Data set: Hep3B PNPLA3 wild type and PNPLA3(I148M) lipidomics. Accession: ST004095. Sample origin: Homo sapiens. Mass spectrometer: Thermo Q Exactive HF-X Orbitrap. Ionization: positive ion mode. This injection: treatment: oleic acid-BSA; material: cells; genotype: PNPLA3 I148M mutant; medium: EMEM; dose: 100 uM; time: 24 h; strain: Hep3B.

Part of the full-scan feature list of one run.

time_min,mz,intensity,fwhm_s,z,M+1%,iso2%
13.65,1308.0362,7.3e5,5,1,82,-
13.66,643.5291,5.9e6,8,1,42,9
13.66,1544.1621,1.6e6,8,1,105,-
13.66,625.5189,1.1e6,8,-,-,-
13.66,1363.0738,8.8e5,16,-,-,-
13.66,1528.1321,8.1e5,7,1,86,-
13.66,766.5716,7.8e5,14,-,-,-
13.66,812.5621,6.5e5,8,1,41,-
13.68,629.5499,8.4e6,8,1,44,-
13.68,702.5425,8.3e6,10,1,37,-
13.68,591.5341,3.0e6,9,1,41,-
13.68,754.5348,1.6e6,11,1,52,-
13.68,1502.1148,1.3e6,5,1,93,68
13.68,1149.7977,1.2e6,5,1,64,-
13.68,1564.1301,1.0e6,5,1,89,72
13.68,1389.0895,9.4e5,18,-,-,-
13.68,778.6119,9.2e5,15,-,-,-
13.68,688.5204,8.7e5,70,-,-,-
13.68,1570.1753,8.7e5,10,1,78,-
13.68,1556.1616,8.6e5,10,1,105,-
13.68,214.3827,7.7e5,10,-,-,-
13.68,1532.1571,7.3e5,10,1,79,-
13.69,1132.7709,5.3e6,7,1,58,23
13.69,798.6561,2.5e6,20,-,-,-
13.69,1540.1309,2.3e6,6,1,92,55
13.69,653.5496,7.6e5,9,1,56,-
13.71,792.5503,5.5e6,8,1,47,-
13.71,774.6665,1.0e6,20,-,-,-
13.71,804.5735,8.6e5,14,-,-,-
13.71,1364.0783,7.4e5,19,1,76,-
13.71,1154.7532,6.6e5,5,-,-,-
13.71,776.8581,6.2e5,6,-,-,-
13.72,313.2734,5.3e6,14,1,24,-
13.72,1155.9710,3.1e6,5,1,96,-
13.72,606.4573,1.3e6,7,-,-,-
13.72,841.6405,9.9e5,20,-,-,-
13.72,780.9412,9.2e5,15,-,-,-
13.72,764.3562,6.0e5,6,-,-,-
13.74,1181.9861,7.4e6,11,1,91,36
13.74,707.5003,2.9e6,7,1,56,-
13.74,387.2889,1.6e6,8,1,31,-
13.74,214.3890,8.1e5,12,-,-,-
13.74,659.5130,6.5e5,43,-,-,-
13.75,728.5585,4.6e6,10,1,48,16
13.75,669.5450,4.1e6,8,1,45,12
13.75,1177.0303,1.6e6,11,1,99,56
13.75,1197.9602,6.9e5,12,-,-,-
13.77,540.4468,1.3e6,64,-,-,-
13.77,1284.0347,1.1e6,8,1,96,-
13.77,512.4154,1.1e6,40,-,-,-
13.77,868.6061,9.6e5,20,-,-,-
13.78,663.4531,2.6e6,60,1,55,-
13.78,496.4204,8.9e5,44,-,-,-
13.78,452.3941,6.9e5,50,-,-,-
13.80,1203.0468,4.2e6,5,1,66,36
13.80,593.5134,2.2e6,6,1,41,14
13.80,1263.8295,1.9e6,6,1,77,40
13.80,1223.9769,1.3e6,8,1,82,49
13.80,313.3209,8.8e5,39,-,-,-
13.80,677.4665,8.4e5,6,-,-,-
13.80,638.5717,6.9e5,5,-,-,-
13.81,712.5875,1.6e6,7,1,51,19
13.81,658.5096,1.4e6,55,-,-,-
13.81,680.4796,1.3e6,68,-,-,-
13.81,772.6409,1.0e6,11,-,-,-
13.81,237.2210,7.1e5,8,-,-,-
13.82,822.5981,7.3e6,9,1,55,-
13.82,717.5429,6.4e5,5,-,-,-
13.84,668.6167,1.0e6,47,-,-,-
13.84,723.5104,8.1e5,57,-,-,-
13.84,847.6893,7.4e5,12,1,53,-
13.84,1136.7669,6.3e5,5,1,53,-
13.85,794.6052,7.5e6,16,1,54,-
13.85,821.6250,3.0e6,26,-,-,-
13.87,890.6373,3.0e6,9,1,50,22
13.87,824.6137,2.7e6,18,-,-,-
13.87,771.6374,1.5e6,19,-,-,-
13.87,657.5928,1.4e6,39,-,-,-
13.87,810.6824,8.3e5,9,1,59,-
13.87,992.7002,7.4e5,6,1,62,-
13.87,792.6704,7.1e5,7,-,-,-
13.87,861.6171,6.5e5,6,-,-,-
13.89,970.7184,2.8e6,7,1,55,24
13.89,707.6050,1.3e6,30,1,50,-
13.89,918.6862,8.6e5,8,1,56,-
13.89,641.5488,7.2e5,5,1,39,-
13.89,804.5485,6.0e5,5,1,81,-
13.90,1106.7558,3.5e6,7,1,66,25
13.90,550.5551,1.8e6,5,1,53,-
13.90,842.5914,1.1e6,11,1,47,-
13.90,1128.7367,8.2e5,6,1,45,-
13.92,778.5745,3.7e6,8,1,49,14
13.92,1181.0385,3.3e6,6,1,81,33
13.92,825.6183,1.3e6,16,-,-,-
13.92,1154.0764,9.5e5,5,1,71,-
13.92,1123.7824,7.5e5,8,1,78,-
13.93,721.5929,7.3e6,24,1,29,-
13.93,820.6212,5.5e6,24,-,-,-
13.93,686.6264,4.3e6,69,1,30,-
13.93,610.5853,3.0e6,6,1,38,-
13.93,683.6080,2.2e6,62,1,45,-
13.93,313.2734,2.0e6,7,-,-,-
13.93,604.5060,1.6e6,5,1,40,-
13.93,530.5294,1.1e6,6,1,39,-
13.93,264.2684,8.5e5,8,-,-,-
13.93,527.4343,6.5e5,66,-,-,-
13.95,1207.0545,2.2e6,7,1,81,30
13.96,1234.0176,3.2e6,7,1,86,42
13.96,718.6454,1.2e6,45,-,-,-
13.98,337.2733,5.1e6,7,1,27,-
13.98,601.5187,4.3e6,7,1,48,-
13.98,699.6030,1.2e6,69,-,-,-
13.98,827.6329,9.8e5,31,1,42,-
13.99,339.2891,6.4e6,7,1,22,-
13.99,1260.0336,4.7e6,6,1,96,43
13.99,274.2738,2.4e6,36,-,-,-
13.99,619.5294,2.2e6,7,1,42,-
13.99,665.5980,1.8e6,63,-,-,-
13.99,1052.6906,1.4e6,7,1,47,-
13.99,664.5882,8.8e5,7,-,-,-
14.01,663.5667,1.1e6,7,-,-,-
14.01,666.6584,9.2e5,37,1,29,-
14.01,703.6549,6.3e5,39,-,-,-
14.02,681.6501,6.2e6,68,-,-,-
14.02,1237.8139,1.7e6,6,1,72,27
14.04,730.6814,9.8e5,23,-,-,-
14.05,1011.9058,1.1e6,18,1,67,-
14.05,352.2456,6.0e5,27,-,-,-
14.07,822.5977,3.7e6,9,-,-,-
14.07,723.6013,3.2e6,27,1,49,-
14.08,745.6548,3.0e6,25,1,53,-
14.08,729.6603,1.5e6,26,-,-,-
14.08,1028.9242,1.2e6,24,1,62,-
14.08,1005.8562,1.1e6,25,1,73,-
14.08,1027.9124,1.0e6,22,-,-,-
14.10,944.7026,1.2e6,8,1,61,21
14.10,747.6754,9.9e5,18,-,-,-
14.10,683.6566,8.0e5,44,-,-,-
14.10,731.6858,6.4e5,20,-,-,-
14.10,271.1514,6.4e5,25,-,-,-
14.11,703.6256,2.9e6,60,1,22,-
14.11,660.5560,1.0e6,6,-,-,-
14.11,742.5719,9.3e5,25,-,-,-
14.13,768.5877,2.5e6,25,1,50,-
14.13,818.5661,2.4e6,7,1,50,16
14.13,655.5655,1.7e6,6,1,44,-
14.13,641.5971,1.2e6,9,1,50,-
14.13,665.5114,1.1e6,7,1,56,-
14.13,658.6245,9.2e5,7,1,38,-
14.14,772.6205,4.3e6,19,1,48,-
14.14,640.5627,1.4e6,6,1,50,-
14.14,618.5816,1.3e6,6,1,40,-
14.14,600.5713,1.2e6,6,1,53,-
14.16,888.6464,2.5e6,12,1,66,-
14.16,826.6308,2.0e6,25,-,-,-
14.16,860.6138,1.3e6,10,1,57,-
14.16,369.3513,8.6e5,14,1,31,-
14.16,1566.1468,6.7e5,6,1,80,-
14.17,712.5870,3.4e6,6,1,57,15
14.17,691.5270,2.9e6,8,1,66,-
14.17,717.5424,2.5e6,6,-,-,-
14.17,707.4982,1.6e6,9,-,-,-
14.17,633.5812,1.1e6,6,1,40,-
14.17,733.5162,1.0e6,6,1,51,-
14.19,686.5727,4.0e6,9,1,46,11
14.19,792.5507,3.3e6,7,1,55,-
14.19,629.5497,3.2e6,7,1,48,-
14.19,910.6353,1.4e6,6,1,40,-
14.19,732.5898,1.1e6,15,-,-,-
14.19,1370.8888,6.9e5,6,-,-,-
14.19,1541.1344,6.9e5,5,1,48,-
14.19,868.1997,6.6e5,9,-,-,-
14.19,719.6497,6.3e5,57,-,-,-
14.19,866.2015,6.2e5,10,-,-,-
14.21,1353.8629,1.9e6,7,1,66,-
14.21,758.6058,1.3e6,12,-,-,-
14.22,807.6345,4.6e6,9,1,52,13
14.22,1120.7702,1.9e6,6,1,68,29
14.22,1026.6762,6.8e5,6,-,-,-
14.23,796.6206,6.9e6,13,1,50,14
14.23,614.5479,2.5e6,7,1,35,-
14.23,1558.1756,1.2e6,7,1,128,-
14.23,725.6873,6.7e5,16,-,-,-
14.23,852.6469,6.5e5,6,-,-,-
14.25,822.6364,3.5e6,12,1,43,-
14.25,890.6622,2.7e6,13,1,63,22
14.25,832.6554,2.4e6,9,-,-,-
14.26,574.5552,4.8e6,7,1,37,-
14.26,592.5658,4.4e6,7,1,40,-
14.26,848.6114,2.1e6,14,1,57,-
14.26,800.1071,9.6e5,5,-,-,-
14.26,1429.1157,9.0e5,11,1,86,-
14.26,413.7849,8.7e5,8,-,-,-
14.26,571.4605,7.7e5,54,-,-,-
14.26,1153.7997,6.8e5,3,-,-,-
14.28,811.0992,1.0e6,5,-,-,-
14.28,611.5430,8.5e5,7,-,-,-
14.28,782.6529,7.6e5,8,-,-,-
14.28,886.6272,6.4e5,11,-,-,-
14.28,619.5287,6.0e5,9,-,-,-
